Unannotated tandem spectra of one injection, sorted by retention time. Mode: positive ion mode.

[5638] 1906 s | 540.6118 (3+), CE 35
n	Mass	Relative [%]
1	273.8898	6
2	453.1714	12
3	468.2826	7
4	497.4597	18
5	499.4282	7
6	502.4741	9
7	512.4638	8
8	519.0065	12
9	522.2520	100
10	522.9567	18
11	532.4880	6
12	622.7516	11
13	736.3354	35
14	801.2980	9

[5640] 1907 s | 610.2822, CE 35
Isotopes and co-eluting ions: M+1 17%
n	Mass	Relative [%]
1	195.1177	16
2	236.1435	9
3	365.2845	12
4	366.3357	6
5	368.3415	9
6	397.2895	100
7	398.2664	25
8	434.2151	4
9	436.1794	13
10	448.2280	99
11	449.3175	24
12	577.2966	25
13	578.2990	10
14	592.1703	4

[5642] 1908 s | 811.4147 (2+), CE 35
n	Mass	Relative [%]
1	666.1854	18
2	679.9265	20
3	680.6278	47
4	722.7564	10
5	727.7999	7
6	736.7493	100
7	737.5106	37
8	788.2316	15
9	788.9632	12
10	793.8427	9
11	1066.4530	10
12	1164.8013	11
13	1165.5482	15
14	1222.5718	11

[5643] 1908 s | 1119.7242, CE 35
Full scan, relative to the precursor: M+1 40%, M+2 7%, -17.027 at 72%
n	Mass	Relative [%]
1	542.3668	9
2	729.9829	33
3	780.4423	12
4	787.1498	100
5	957.4034	67
6	972.1219	24
7	1071.3489	80

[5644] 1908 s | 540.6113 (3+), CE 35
n	Mass	Relative [%]
1	327.4756	41
2	373.2864	36
3	375.1182	33
4	379.3115	62
5	456.1418	52
6	472.0307	42
7	481.9380	44
8	485.1326	31
9	522.3404	100
10	523.1452	86
11	583.3265	35
12	736.1713	72
13	736.9682	51
14	1259.5931	38

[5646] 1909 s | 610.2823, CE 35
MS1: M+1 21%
n	Mass	Relative [%]
1	195.0871	14
2	236.2027	8
3	365.2394	11
4	366.2271	4
5	368.2104	10
6	397.2565	97
7	398.2488	24
8	436.1680	15
9	437.1793	4
10	448.2061	100
11	449.2904	28
12	577.2902	23
13	578.3513	12
14	592.2491	4

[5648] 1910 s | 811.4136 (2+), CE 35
n	Mass	Relative [%]
1	666.4442	15
2	680.0662	83
3	680.9822	14
4	723.0499	15
5	728.0303	9
6	736.3698	77
7	737.0045	100
8	787.8271	8
9	788.5201	24
10	793.1948	9
11	1065.4430	11
12	1164.5612	26
13	1165.5537	16
14	1221.5814	9

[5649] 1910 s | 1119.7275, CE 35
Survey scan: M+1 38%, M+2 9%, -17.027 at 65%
n	Mass	Relative [%]
1	420.0724	18
2	683.4629	25
3	705.2842	22
4	819.9846	8
5	837.5825	45
6	845.8175	38
7	861.6704	18
8	928.5520	11
9	935.4753	62
10	1026.6777	100
11	1062.0295	12
12	1087.3761	45

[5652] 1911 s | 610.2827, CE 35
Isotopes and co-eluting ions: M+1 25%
n	Mass	Relative [%]
1	195.0576	15
2	236.2664	7
3	365.2426	14
4	366.3230	5
5	368.1765	13
6	397.2724	98
7	398.3657	33
8	436.0958	14
9	437.2024	4
10	448.1859	100
11	449.2164	33
12	577.2674	20
13	578.3257	10
14	592.2736	4

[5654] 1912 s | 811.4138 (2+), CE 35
n	Mass	Relative [%]
1	666.0687	13
2	680.1479	48
3	681.0688	7
4	722.6912	15
5	736.6301	100
6	737.4858	23
7	788.1879	19
8	788.9106	5
9	793.2485	8
10	794.1315	6
11	1065.4205	6
12	1164.5483	15
13	1165.5906	15
14	1222.6946	5

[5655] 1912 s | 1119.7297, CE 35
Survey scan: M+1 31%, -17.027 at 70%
n	Mass	Relative [%]
1	654.2980	36
2	682.1817	40
3	702.5359	50
4	734.4791	96
5	898.7653	48
6	1008.7131	67
7	1101.6726	100

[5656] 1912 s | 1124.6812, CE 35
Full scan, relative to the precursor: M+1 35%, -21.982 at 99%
n	Mass	Relative [%]
1	863.4790	2
2	994.5188	9
3	995.6182	7
4	1037.7131	3
5	1038.6605	4
6	1065.6692	100
7	1066.6304	100
8	1095.6145	5
9	1096.7278	3
10	1105.6482	21
11	1106.6305	28

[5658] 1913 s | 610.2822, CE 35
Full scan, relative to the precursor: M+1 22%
n	Mass	Relative [%]
1	195.0836	14
2	236.1475	8
3	365.2372	12
4	366.2280	6
5	368.2170	10
6	369.3285	4
7	397.2246	94
8	398.2263	24
9	436.1636	13
10	448.2162	100
11	449.2535	25
12	577.2715	24
13	578.2723	10
14	592.2204	4

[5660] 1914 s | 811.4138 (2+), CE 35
n	Mass	Relative [%]
1	666.0894	15
2	680.1432	50
3	680.9860	14
4	722.7078	9
5	723.3961	6
6	736.6731	100
7	737.4843	28
8	788.2261	21
9	793.9830	10
10	1065.4851	6
11	1066.4622	7
12	1164.5758	11
13	1165.5505	16
14	1222.5808	6

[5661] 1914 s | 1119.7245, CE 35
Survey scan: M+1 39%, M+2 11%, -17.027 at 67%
n	Mass	Relative [%]
1	506.3325	61
2	683.4446	27
3	796.7937	29
4	810.3506	35
5	849.2936	27
6	909.8955	100
7	1091.6741	17

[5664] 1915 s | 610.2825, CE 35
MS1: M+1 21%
n	Mass	Relative [%]
1	195.1023	17
2	236.1059	9
3	365.1940	13
4	366.1288	6
5	368.1165	10
6	397.2679	99
7	398.2535	36
8	436.1512	15
9	437.2325	4
10	448.2132	100
11	449.2297	31
12	577.3021	22
13	578.2993	11
14	592.2862	4

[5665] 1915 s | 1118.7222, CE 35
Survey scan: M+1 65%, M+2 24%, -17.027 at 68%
n	Mass	Relative [%]
1	465.4978	25
2	486.3615	23
3	682.4537	56
4	1063.0056	100
5	1100.6246	57

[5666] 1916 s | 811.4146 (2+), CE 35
n	Mass	Relative [%]
1	666.5630	13
2	680.2031	56
3	680.9673	18
4	722.7902	16
5	736.7204	100
6	737.5601	25
7	788.4462	15
8	789.2420	6
9	793.7311	10
10	1066.4427	8
11	1164.6157	14
12	1165.6323	14
13	1166.6689	7
14	1222.6194	9

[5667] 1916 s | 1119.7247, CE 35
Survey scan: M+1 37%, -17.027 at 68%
n	Mass	Relative [%]
1	682.2375	29
2	763.0205	13
3	777.0879	23
4	811.1238	100
5	877.5906	15
6	890.3870	37
7	891.3726	14
8	960.6454	25
9	1055.1166	17
10	1061.4762	23
11	1091.9315	85
12	1093.1809	17
13	1100.6533	15
14	1101.9282	96

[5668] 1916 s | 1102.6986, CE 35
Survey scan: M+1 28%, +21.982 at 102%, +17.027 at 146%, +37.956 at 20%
n	Mass	Relative [%]
1	485.3157	22
2	486.3112	17
3	607.3394	9
4	647.2989	30
5	648.3723	14
6	665.2686	100
7	666.2682	44
8	891.5781	9
9	892.5123	7
10	971.5437	8
11	1043.3872	12
12	1044.4059	16
13	1083.6068	17
14	1084.6230	29

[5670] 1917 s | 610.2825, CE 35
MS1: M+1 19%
n	Mass	Relative [%]
1	195.1291	15
2	236.2083	7
3	365.2979	13
4	366.2439	4
5	368.1769	10
6	397.2307	93
7	398.3243	23
8	434.1904	3
9	436.1474	12
10	448.2440	100
11	449.2322	22
12	577.2915	24
13	578.2658	9
14	592.2009	3

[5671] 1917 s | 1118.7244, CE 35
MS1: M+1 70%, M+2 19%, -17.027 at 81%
n	Mass	Relative [%]
1	670.4240	21
2	689.2036	41
3	779.4766	50
4	794.3405	64
5	803.5950	19
6	868.5598	30
7	869.7355	77
8	938.7085	100
9	956.6685	35
10	1001.0886	35
11	1024.5289	65
12	1056.5852	33
13	1100.6367	67

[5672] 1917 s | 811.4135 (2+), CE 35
n	Mass	Relative [%]
1	666.1331	12
2	680.1336	64
3	680.9756	16
4	722.6747	15
5	736.3240	62
6	737.0180	100
7	788.1957	27
8	793.2574	12
9	794.0412	9
10	1065.5276	10
11	1066.5109	7
12	1164.5292	22
13	1165.5901	17
14	1221.5955	10

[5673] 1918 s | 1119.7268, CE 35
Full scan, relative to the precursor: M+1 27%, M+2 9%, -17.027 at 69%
n	Mass	Relative [%]
1	487.4937	35
2	602.5682	15
3	777.4607	26
4	778.4440	20
5	893.6399	7
6	940.4960	100
7	944.9917	15
8	1023.4332	49
9	1055.6191	44
10	1091.4602	46
11	1101.2283	33
12	1101.8337	15

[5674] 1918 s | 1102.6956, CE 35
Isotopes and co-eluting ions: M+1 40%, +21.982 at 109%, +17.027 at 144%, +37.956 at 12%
n	Mass	Relative [%]
1	485.2521	15
2	486.3272	32
3	647.2208	20
4	648.2844	26
5	665.2195	86
6	666.3391	100
7	892.3733	10
8	893.3168	9
9	971.3778	8
10	989.2457	9
11	1043.6934	8
12	1044.6042	22
13	1084.1602	20
14	1084.7958	29

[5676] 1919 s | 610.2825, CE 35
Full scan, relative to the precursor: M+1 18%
n	Mass	Relative [%]
1	195.0301	15
2	236.2041	7
3	365.2552	12
4	366.2548	6
5	368.3080	10
6	369.2612	4
7	397.2073	95
8	398.2886	33
9	436.1569	13
10	448.2211	100
11	449.2169	39
12	577.2863	21
13	578.2966	12
14	592.2773	5

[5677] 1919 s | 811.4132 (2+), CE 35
n	Mass	Relative [%]
1	666.1286	13
2	679.8734	24
3	680.5060	39
4	722.7427	14
5	736.6633	100
6	737.4734	25
7	788.2086	18
8	789.0552	7
9	793.3216	9
10	794.0513	6
11	1066.4677	6
12	1164.6161	15
13	1165.5742	16
14	1222.6138	5

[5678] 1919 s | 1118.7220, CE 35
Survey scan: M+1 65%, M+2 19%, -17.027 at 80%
n	Mass	Relative [%]
1	355.2465	29
2	599.4799	17
3	666.5212	11
4	794.5433	29
5	821.5089	14
6	961.1525	100
7	1000.7769	42
8	1100.3969	40

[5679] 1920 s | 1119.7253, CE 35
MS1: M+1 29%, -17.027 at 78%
n	Mass	Relative [%]
1	578.5237	100
2	664.1429	36
3	763.8352	9
4	793.3998	30
5	794.7848	47
6	840.6869	24
7	948.8314	59
8	951.4360	35
9	957.5869	23
10	1008.7631	73
11	1091.0747	14

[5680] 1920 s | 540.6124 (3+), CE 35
n	Mass	Relative [%]
1	193.1151	37
2	258.8391	91
3	326.9550	45
4	328.0046	77
5	340.9191	33
6	455.4518	53
7	464.4105	40
8	470.2695	41
9	471.9258	64
10	493.1968	33
11	497.2966	100
12	502.4244	45
13	509.6428	85
14	985.3664	43

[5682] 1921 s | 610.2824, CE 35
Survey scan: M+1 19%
n	Mass	Relative [%]
1	195.1177	16
2	236.2411	8
3	365.2951	12
4	366.2828	3
5	368.1635	12
6	397.2625	96
7	398.3054	29
8	434.1644	3
9	436.2053	13
10	448.2716	100
11	449.2965	23
12	577.3129	23
13	578.3768	9
14	592.3201	3

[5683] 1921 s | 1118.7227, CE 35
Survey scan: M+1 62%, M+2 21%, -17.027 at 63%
n	Mass	Relative [%]
1	404.3827	76
2	621.6068	47
3	660.3207	23
4	779.4500	37
5	1060.6888	100

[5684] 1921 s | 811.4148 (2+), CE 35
n	Mass	Relative [%]
1	666.2014	14
2	680.2050	46
3	680.9553	13
4	722.7673	14
5	723.5430	6
6	736.7577	100
7	737.5379	27
8	788.4492	20
9	793.7930	11
10	1066.4971	8
11	1164.6144	13
12	1165.5815	16
13	1166.6216	5
14	1222.5787	8

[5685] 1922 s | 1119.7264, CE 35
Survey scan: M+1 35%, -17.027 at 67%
n	Mass	Relative [%]
1	753.3439	46
2	777.6696	100
3	795.5077	56
4	854.6329	55
5	877.3472	14
6	895.4248	11
7	957.7583	15
8	963.5399	15
9	1055.6252	33
10	1060.5438	67

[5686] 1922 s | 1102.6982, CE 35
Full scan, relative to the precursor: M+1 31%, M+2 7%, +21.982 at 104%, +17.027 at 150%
n	Mass	Relative [%]
1	339.0768	8
2	485.2320	26
3	486.2303	24
4	487.2808	8
5	607.3826	9
6	647.2634	27
7	648.2517	22
8	665.2843	100
9	666.2361	69
10	892.3870	14
11	1043.5022	10
12	1044.5029	18
13	1083.5631	21
14	1084.6826	32

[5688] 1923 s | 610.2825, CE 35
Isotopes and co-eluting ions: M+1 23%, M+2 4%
n	Mass	Relative [%]
1	195.0944	15
2	236.1321	8
3	365.2698	11
4	366.3105	4
5	368.1871	11
6	397.2198	100
7	398.2590	32
8	436.1254	16
9	437.1703	4
10	448.2283	98
11	449.2418	30
12	577.2789	25
13	578.2712	12
14	592.2990	4

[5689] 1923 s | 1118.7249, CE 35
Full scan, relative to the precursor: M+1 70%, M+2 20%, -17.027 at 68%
n	Mass	Relative [%]
1	623.3136	74
2	667.4052	21
3	682.6277	48
4	794.3038	41
5	839.7128	41
6	874.0304	21
7	909.6609	21
8	1005.7776	68
9	1073.6727	100
10	1100.3336	31

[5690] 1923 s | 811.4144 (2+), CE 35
n	Mass	Relative [%]
1	666.1451	14
2	680.1447	45
3	681.0447	9
4	722.7186	14
5	736.6656	100
6	737.5042	21
7	788.1404	17
8	789.0276	7
9	793.5977	7
10	1065.5527	6
11	1066.5432	6
12	1164.5176	13
13	1165.5472	12
14	1221.5286	6

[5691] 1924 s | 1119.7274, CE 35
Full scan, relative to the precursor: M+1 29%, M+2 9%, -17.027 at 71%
n	Mass	Relative [%]
1	373.2298	36
2	402.3755	100
3	459.3874	20
4	511.4326	25
5	664.1970	36
6	679.7274	40
7	737.1443	37
8	810.9208	48
9	811.7710	61
10	846.7030	41
11	894.3063	86
12	957.0601	17
13	1013.2350	12
14	1027.2264	34

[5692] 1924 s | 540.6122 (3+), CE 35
n	Mass	Relative [%]
1	283.1631	55
2	399.4692	37
3	428.2012	20
4	442.5628	20
5	462.3044	87
6	468.9957	42
7	472.2387	53
8	482.1734	42
9	491.2532	28
10	499.2225	27
11	522.4827	50
12	523.4951	57
13	682.2043	30
14	736.4415	100

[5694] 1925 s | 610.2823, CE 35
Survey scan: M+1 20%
n	Mass	Relative [%]
1	195.0426	14
2	236.2126	8
3	365.2515	12
4	366.2394	3
5	368.1987	10
6	397.2363	100
7	398.3367	25
8	436.1902	13
9	448.2192	98
10	449.2549	25
11	577.2269	21
12	578.3463	10
13	591.3599	3
14	592.3391	3

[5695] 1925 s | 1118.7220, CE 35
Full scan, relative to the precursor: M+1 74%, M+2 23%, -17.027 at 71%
n	Mass	Relative [%]
1	413.4940	24
2	682.5994	51
3	743.0341	29
4	745.6266	21
5	849.1157	24
6	1090.3018	100

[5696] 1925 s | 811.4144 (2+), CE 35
n	Mass	Relative [%]
1	666.1329	11
2	680.1730	41
3	681.0105	11
4	722.8315	10
5	727.9106	5
6	736.6611	100
7	737.4377	22
8	788.5060	16
9	793.3333	7
10	1065.4570	5
11	1066.4812	5
12	1164.5436	11
13	1165.5115	12
14	1222.6547	6

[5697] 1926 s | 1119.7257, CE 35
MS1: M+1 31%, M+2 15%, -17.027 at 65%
n	Mass	Relative [%]
1	600.9344	22
2	660.4956	26
3	683.2644	37
4	782.9063	57
5	821.5995	18
6	837.0610	57
7	848.4924	16
8	851.4620	21
9	877.7089	33
10	1061.5344	35
11	1091.8774	79
12	1103.2225	100

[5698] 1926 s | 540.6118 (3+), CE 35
n	Mass	Relative [%]
1	260.9750	18
2	314.8958	16
3	327.3284	12
4	415.4506	69
5	448.4698	19
6	455.3121	13
7	472.6934	17
8	485.0098	42
9	495.0833	54
10	497.8054	14
11	512.4008	100
12	522.2236	14
13	533.4173	35
14	574.3971	26

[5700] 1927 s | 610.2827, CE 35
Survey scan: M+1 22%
n	Mass	Relative [%]
1	195.0934	17
2	236.1924	7
3	365.1535	11
4	366.2184	6
5	368.1270	10
6	369.2420	4
7	397.2423	98
8	398.2432	40
9	434.2863	4
10	436.1226	15
11	448.2094	100
12	449.2367	40
13	577.2886	20
14	578.3743	14

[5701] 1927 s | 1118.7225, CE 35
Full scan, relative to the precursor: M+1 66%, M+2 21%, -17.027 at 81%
n	Mass	Relative [%]
1	584.1935	58
2	608.2561	73
3	668.2081	51
4	681.5273	60
5	776.8290	34
6	793.2265	100
7	794.2242	21
8	817.6095	44
9	1005.4668	47
10	1008.8191	71
11	1059.1541	67
12	1100.5697	40

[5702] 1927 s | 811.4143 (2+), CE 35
n	Mass	Relative [%]
1	666.5421	9
2	680.1315	61
3	681.0562	16
4	722.7175	15
5	736.3423	37
6	737.1426	100
7	788.1920	20
8	793.6540	10
9	801.7737	6
10	1065.4366	8
11	1164.5891	13
12	1165.6157	15
13	1221.5516	6
14	1222.6282	8

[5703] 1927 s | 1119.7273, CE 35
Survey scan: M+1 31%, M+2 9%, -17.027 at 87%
n	Mass	Relative [%]
1	583.1525	15
2	768.1783	7
3	781.8690	23
4	837.2318	28
5	876.7139	6
6	885.1229	5
7	989.9736	4
8	1002.1926	3
9	1028.5498	10
10	1061.6812	34
11	1091.4783	13
12	1101.8357	12
13	1106.2031	100

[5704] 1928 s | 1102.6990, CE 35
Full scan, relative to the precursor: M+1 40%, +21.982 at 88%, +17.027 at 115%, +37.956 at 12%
n	Mass	Relative [%]
1	485.2521	19
2	486.2457	17
3	607.2828	9
4	647.2936	25
5	648.3585	21
6	665.2476	100
7	666.2769	55
8	892.3940	10
9	893.4531	6
10	989.4509	6
11	1043.3737	8
12	1044.4230	17
13	1083.5366	16
14	1084.5618	31

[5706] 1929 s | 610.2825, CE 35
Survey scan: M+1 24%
n	Mass	Relative [%]
1	195.1088	16
2	236.1837	7
3	365.2231	13
4	366.1940	5
5	368.1359	12
6	397.3101	100
7	398.2906	26
8	436.2224	12
9	437.1454	3
10	448.1910	94
11	449.2262	22
12	577.3254	22
13	578.3829	9
14	592.2849	3

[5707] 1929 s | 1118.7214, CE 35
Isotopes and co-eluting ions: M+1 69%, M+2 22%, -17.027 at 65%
n	Mass	Relative [%]
1	420.4942	7
2	673.5839	7
3	794.8063	42
4	817.1112	26
5	867.4036	12
6	909.4652	28
7	956.4047	100
8	1101.0566	32
9	1102.8357	9

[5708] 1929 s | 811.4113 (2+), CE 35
n	Mass	Relative [%]
1	665.8585	7
2	666.5728	9
3	680.1335	53
4	681.0423	9
5	722.9769	12
6	736.6719	100
7	737.4547	26
8	788.1693	18
9	788.9654	8
10	793.1670	9
11	794.0031	7
12	1066.4939	7
13	1164.5161	15
14	1165.5752	14

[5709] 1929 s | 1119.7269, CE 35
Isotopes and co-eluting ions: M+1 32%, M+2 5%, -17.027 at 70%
n	Mass	Relative [%]
1	608.3839	40
2	618.4032	53
3	671.1568	18
4	793.6173	31
5	816.7131	8
6	939.7849	21
7	957.2886	37
8	979.3881	55
9	1006.9470	27
10	1009.0720	38
11	1061.4398	49
12	1069.1219	53
13	1076.5468	16
14	1101.2825	100

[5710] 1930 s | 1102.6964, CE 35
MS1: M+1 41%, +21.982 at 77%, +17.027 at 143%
n	Mass	Relative [%]
1	339.1448	9
2	485.2518	24
3	486.2594	20
4	607.2128	9
5	647.3074	30
6	648.2639	26
7	665.2810	100
8	666.2458	90
9	892.3271	13
10	971.4669	9
11	1043.7661	15
12	1044.5909	11
13	1083.5811	16
14	1084.6226	45

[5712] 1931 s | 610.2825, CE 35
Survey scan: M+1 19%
n	Mass	Relative [%]
1	195.2053	14
2	224.1582	3
3	236.1249	8
4	365.2380	10
5	366.2339	4
6	368.2105	10
7	397.2841	100
8	398.2819	23
9	434.2330	3
10	436.1920	14
11	448.2423	91
12	449.2281	25
13	577.3222	23
14	578.3979	9

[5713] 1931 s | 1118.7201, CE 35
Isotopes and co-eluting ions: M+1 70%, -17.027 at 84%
n	Mass	Relative [%]
1	436.3091	11
2	692.9805	10
3	698.5060	9
4	704.5200	19
5	784.2862	15
6	793.6361	11
7	794.3257	35
8	834.0759	18
9	835.2689	25
10	920.8108	9
11	937.1296	10
12	956.2450	100
13	1064.3352	13
14	1100.3560	10

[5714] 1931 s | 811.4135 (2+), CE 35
n	Mass	Relative [%]
1	666.1821	9
2	680.1151	40
3	681.0650	7
4	722.6942	9
5	736.6693	100
6	737.5562	15
7	788.4484	20
8	794.1675	5
9	801.8860	5
10	1066.3951	4
11	1164.5854	12
12	1165.5670	9
13	1221.5979	5
14	1222.6641	5

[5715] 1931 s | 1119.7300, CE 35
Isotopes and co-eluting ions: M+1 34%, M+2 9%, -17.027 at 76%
n	Mass	Relative [%]
1	486.2432	5
2	542.4384	14
3	673.2054	21
4	776.7871	41
5	793.4979	21
6	794.5950	24
7	796.4015	6
8	810.7701	53
9	852.4242	22
10	909.5604	11
11	955.4540	12
12	956.1742	3
13	957.3599	100
14	1101.7395	11

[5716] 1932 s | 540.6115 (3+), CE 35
n	Mass	Relative [%]
1	167.2954	36
2	375.2194	56
3	411.1566	44
4	471.7781	72
5	477.2646	42
6	485.7275	73
7	489.7805	59
8	494.0828	52
9	496.0106	37
10	522.5989	76
11	523.4412	100
12	736.6320	83
13	745.5330	68
14	983.6796	62

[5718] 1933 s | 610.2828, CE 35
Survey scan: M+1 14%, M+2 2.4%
n	Mass	Relative [%]
1	195.1052	16
2	236.2415	7
3	365.2598	12
4	366.2174	4
5	368.2198	12
6	397.2114	99
7	398.2655	22
8	436.2281	12
9	448.2464	100
10	449.2040	23
11	577.2651	28
12	578.3550	8
13	591.2761	3
14	592.3036	4

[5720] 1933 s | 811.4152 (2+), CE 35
n	Mass	Relative [%]
1	666.0886	13
2	680.0888	49
3	680.9622	9
4	722.6535	11
5	736.6144	100
6	737.4562	16
7	788.0952	16
8	788.8823	4
9	793.2139	6
10	1065.5090	7
11	1164.5140	15
12	1165.5508	9
13	1221.5059	6
14	1222.5979	5

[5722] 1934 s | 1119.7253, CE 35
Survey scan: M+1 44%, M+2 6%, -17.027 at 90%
n	Mass	Relative [%]
1	492.3770	5
2	609.3992	7
3	613.1520	2
4	688.5151	11
5	706.5515	26
6	793.2838	12
7	795.3830	52
8	817.8304	5
9	865.7822	6
10	894.6051	3
11	955.1542	16
12	957.3228	100
13	1050.8225	14
14	1083.3120	4

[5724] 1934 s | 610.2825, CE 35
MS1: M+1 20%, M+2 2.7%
n	Mass	Relative [%]
1	195.1845	15
2	236.2092	7
3	365.2674	11
4	366.3240	4
5	368.1920	9
6	397.2359	100
7	398.2686	27
8	436.1167	14
9	437.2410	4
10	448.2116	90
11	449.1879	25
12	577.2875	22
13	578.2564	10
14	592.2361	4

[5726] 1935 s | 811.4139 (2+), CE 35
n	Mass	Relative [%]
1	665.7971	5
2	666.5558	9
3	680.2223	51
4	722.6606	12
5	736.6274	100
6	737.5673	21
7	788.1210	19
8	789.0069	6
9	793.6573	6
10	1065.4336	6
11	1066.4131	6
12	1164.5846	14
13	1165.5833	13
14	1222.5537	6

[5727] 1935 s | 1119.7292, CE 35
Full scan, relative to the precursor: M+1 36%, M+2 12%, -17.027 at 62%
n	Mass	Relative [%]
1	580.0962	10
2	645.1575	19
3	795.0359	36
4	795.7587	11
5	837.3057	11
6	875.1614	18
7	903.5155	9
8	956.4109	31
9	957.4498	100
10	960.7693	9
11	1047.2922	12
12	1061.8110	16
13	1063.7987	8
14	1091.4790	9

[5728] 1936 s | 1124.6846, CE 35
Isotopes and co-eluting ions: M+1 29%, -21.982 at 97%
n	Mass	Relative [%]
1	864.5637	2
2	994.5859	6
3	995.6282	8
4	1037.7101	3
5	1038.6614	3
6	1065.7126	81
7	1066.6400	100
8	1095.5950	2
9	1096.5549	4
10	1105.6357	19
11	1106.6143	27

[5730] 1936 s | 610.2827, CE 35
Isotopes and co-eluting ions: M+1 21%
n	Mass	Relative [%]
1	174.1846	3
2	195.1145	16
3	236.0961	8
4	365.2473	12
5	366.2284	4
6	368.1679	11
7	397.3116	100
8	398.2760	22
9	434.2527	4
10	436.1150	15
11	448.2020	98
12	449.2440	24
13	577.2902	24
14	578.3918	9

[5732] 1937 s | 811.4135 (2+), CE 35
n	Mass	Relative [%]
1	666.1689	16
2	680.2010	61
3	680.9668	14
4	723.0820	11
5	736.6622	100
6	737.4767	29
7	788.1989	23
8	789.0187	7
9	793.2181	7
10	1065.6422	7
11	1066.5458	6
12	1164.5603	14
13	1165.5909	16
14	1222.5060	9

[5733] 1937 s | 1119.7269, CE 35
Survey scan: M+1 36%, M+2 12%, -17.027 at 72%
n	Mass	Relative [%]
1	606.2896	11
2	703.3906	6
3	793.4934	7
4	794.2961	8
5	821.9713	16
6	859.9901	19
7	899.9821	22
8	920.0077	6
9	928.4966	7
10	940.3865	11
11	956.1748	43
12	957.2925	100
13	1047.7817	7
14	1101.4108	19

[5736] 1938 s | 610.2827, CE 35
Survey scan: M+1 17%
n	Mass	Relative [%]
1	195.1444	17
2	236.1331	8
3	365.1932	13
4	366.2181	6
5	368.2183	11
6	397.2303	100
7	398.2571	33
8	436.1188	15
9	437.1783	4
10	448.2244	99
11	449.2601	32
12	577.3157	27
13	578.3774	11
14	592.2350	4

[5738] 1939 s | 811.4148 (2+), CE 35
n	Mass	Relative [%]
1	666.2316	13
2	680.0860	50
3	681.0851	10
4	722.7061	10
5	736.6815	100
6	737.5527	18
7	788.2108	15
8	789.0478	6
9	793.8972	6
10	1065.5223	6
11	1164.5261	15
12	1165.5872	13
13	1221.5179	5
14	1222.5923	6

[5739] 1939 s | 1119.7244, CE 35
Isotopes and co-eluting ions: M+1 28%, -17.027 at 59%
n	Mass	Relative [%]
1	520.8846	31
2	656.8257	11
3	671.8080	21
4	763.6119	14
5	768.5698	27
6	794.2300	36
7	795.0995	7
8	816.1714	8
9	955.2549	13
10	956.2743	57
11	957.3563	100
12	1075.1084	14
13	1083.4335	18
14	1101.9397	18

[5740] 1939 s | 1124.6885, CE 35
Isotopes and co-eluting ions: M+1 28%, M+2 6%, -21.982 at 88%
n	Mass	Relative [%]
1	864.5089	2
2	899.5529	2
3	994.5532	5
4	995.6975	9
5	1037.7412	2
6	1038.8115	4
7	1065.7896	78
8	1066.6809	100
9	1067.7246	2
10	1095.5774	2
11	1096.7911	5
12	1105.6670	13
13	1106.6031	27

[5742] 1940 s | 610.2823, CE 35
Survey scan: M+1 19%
n	Mass	Relative [%]
1	174.1685	3
2	195.1180	13
3	236.2014	7
4	365.2661	11
5	366.2667	5
6	368.1912	10
7	397.2558	100
8	398.2780	28
9	436.2159	13
10	437.3434	3
11	448.2336	91
12	449.2228	27
13	577.2910	23
14	578.3299	11

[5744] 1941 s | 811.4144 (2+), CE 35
n	Mass	Relative [%]
1	666.2660	12
2	679.8441	15
3	680.5251	45
4	722.8176	13
5	723.4730	6
6	736.7531	100
7	737.4966	31
8	788.2879	15
9	788.9675	7
10	793.6082	13
11	1066.5018	7
12	1164.5610	10
13	1165.5779	17
14	1222.6396	6

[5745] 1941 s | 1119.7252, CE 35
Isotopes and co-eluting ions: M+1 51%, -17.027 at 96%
n	Mass	Relative [%]
1	469.6707	25
2	656.7117	44
3	786.2919	38
4	793.4000	69
5	795.6387	98
6	819.4926	63
7	956.8168	60
8	957.5199	50
9	976.4591	77
10	1008.4662	46
11	1061.5820	100
12	1101.8232	74

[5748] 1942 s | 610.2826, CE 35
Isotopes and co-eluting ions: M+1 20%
n	Mass	Relative [%]
1	195.1069	13
2	365.2205	13
3	366.2465	6
4	368.3305	10
5	369.1943	4
6	397.2671	92
7	398.2490	40
8	436.1784	12
9	437.3193	5
10	448.2117	100
11	449.2275	36
12	577.2722	18
13	578.3387	15
14	592.3149	3

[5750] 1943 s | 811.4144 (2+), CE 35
n	Mass	Relative [%]
1	666.5384	13
2	679.8831	21
3	680.5004	38
4	722.7296	12
5	736.6436	100
6	737.4344	19
7	787.9122	10
8	788.5463	21
9	793.6620	8
10	802.0201	6
11	1065.4712	7
12	1164.5172	14
13	1165.5337	14
14	1222.5269	8

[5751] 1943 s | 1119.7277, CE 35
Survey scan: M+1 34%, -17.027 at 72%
n	Mass	Relative [%]
1	487.0524	18
2	560.2932	9
3	666.5092	40
4	672.6844	36
5	732.2766	22
6	829.9014	100
7	835.7983	54
8	877.5931	11
9	956.9343	41
10	957.5723	39
11	1057.7705	16
12	1102.0452	45

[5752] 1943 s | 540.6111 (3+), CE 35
n	Mass	Relative [%]
1	308.3003	36
2	327.2354	82
3	375.2956	32
4	440.1772	34
5	471.9885	31
6	481.3290	48
7	505.8072	58
8	522.2194	100
9	523.3299	26
10	525.5839	69
11	527.5865	48
12	729.0287	40
13	735.5221	38
14	736.3615	57

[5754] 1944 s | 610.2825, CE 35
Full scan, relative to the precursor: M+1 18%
n	Mass	Relative [%]
1	195.0902	15
2	236.2231	7
3	365.2390	12
4	366.2379	4
5	368.2285	10
6	397.2783	100
7	398.2884	22
8	434.2419	3
9	436.1357	14
10	437.3196	3
11	448.1835	99
12	449.2001	26
13	577.3088	22
14	578.3001	8

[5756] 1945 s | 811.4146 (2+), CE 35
n	Mass	Relative [%]
1	666.1459	24
2	679.8371	39
3	680.5259	52
4	722.6204	19
5	736.3083	85
6	737.0264	100
7	787.8472	16
8	788.5847	19
9	793.2094	12
10	801.8710	10
11	1065.5752	13
12	1164.5496	26
13	1165.5548	15
14	1221.5966	9

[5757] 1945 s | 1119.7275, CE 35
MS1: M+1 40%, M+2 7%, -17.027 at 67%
n	Mass	Relative [%]
1	666.4400	37
2	788.4149	15
3	795.3726	29
4	802.5406	23
5	810.3494	97
6	811.1022	100
7	823.3826	29
8	877.6521	34
9	957.3566	90
10	1047.3429	31
11	1072.7533	18
12	1092.7490	45
13	1102.8058	43
14	1105.4915	22

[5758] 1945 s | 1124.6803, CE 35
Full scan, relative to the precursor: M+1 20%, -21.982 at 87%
n	Mass	Relative [%]
1	864.5697	2
2	994.7126	6
3	995.7567	6
4	1037.5823	3
5	1038.6604	3
6	1065.6182	77
7	1066.6282	100
8	1095.6865	4
9	1096.6682	4
10	1105.6721	16
11	1106.6742	27

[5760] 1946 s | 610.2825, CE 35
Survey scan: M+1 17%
n	Mass	Relative [%]
1	174.1933	3
2	195.1666	14
3	236.1743	7
4	365.2313	11
5	366.2731	4
6	368.1317	10
7	397.2856	100
8	398.2864	20
9	436.1399	14
10	448.2147	94
11	449.2800	22
12	577.2645	25
13	578.2836	9
14	592.2130	3

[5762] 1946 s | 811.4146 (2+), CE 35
n	Mass	Relative [%]
1	666.1942	14
2	680.1393	53
3	680.9891	11
4	723.1044	9
5	736.6651	100
6	737.5036	28
7	788.1533	17
8	793.6591	8
9	801.6918	7
10	1065.4478	7
11	1164.5344	16
12	1165.5569	14
13	1166.5497	6
14	1222.5712	6

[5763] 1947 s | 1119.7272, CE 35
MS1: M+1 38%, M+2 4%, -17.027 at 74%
n	Mass	Relative [%]
1	569.1978	25
2	611.0029	7
3	634.5532	16
4	767.2203	31
5	795.2664	100
6	834.3741	10
7	857.4004	9
8	956.9985	14
9	1009.6058	30
10	1083.8342	42
11	1091.5793	8

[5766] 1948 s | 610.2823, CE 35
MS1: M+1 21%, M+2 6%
n	Mass	Relative [%]
1	195.1167	15
2	236.2522	8
3	365.2102	12
4	366.3465	6
5	368.2031	10
6	397.2775	96
7	398.2969	38
8	436.2657	13
9	437.2731	6
10	448.2165	100
11	449.2119	34
12	577.3034	23
13	578.4274	13
14	592.2536	4

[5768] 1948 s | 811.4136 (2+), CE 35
n	Mass	Relative [%]
1	666.4992	10
2	680.1514	49
3	681.0143	12
4	722.7558	13
5	736.7064	100
6	737.4697	30
7	788.2249	22
8	793.2437	6
9	1066.4380	7
10	1164.5454	12
11	1165.5691	16
12	1166.5527	6
13	1221.5731	6
14	1222.5420	8

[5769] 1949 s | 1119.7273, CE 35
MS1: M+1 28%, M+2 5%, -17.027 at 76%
n	Mass	Relative [%]
1	547.3370	62
2	589.6793	100
3	649.6049	31
4	721.5070	13
5	794.2992	33
6	796.4415	21
7	1092.4684	27
8	1099.3555	69

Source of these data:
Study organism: Brassica oleracea var. capitata
Acquired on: LTQ-FT (Thermo Fisher Scientific)
This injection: cultivar: T-767; organism: Brassica oleracea var. capitata; tissue: leaf
Project: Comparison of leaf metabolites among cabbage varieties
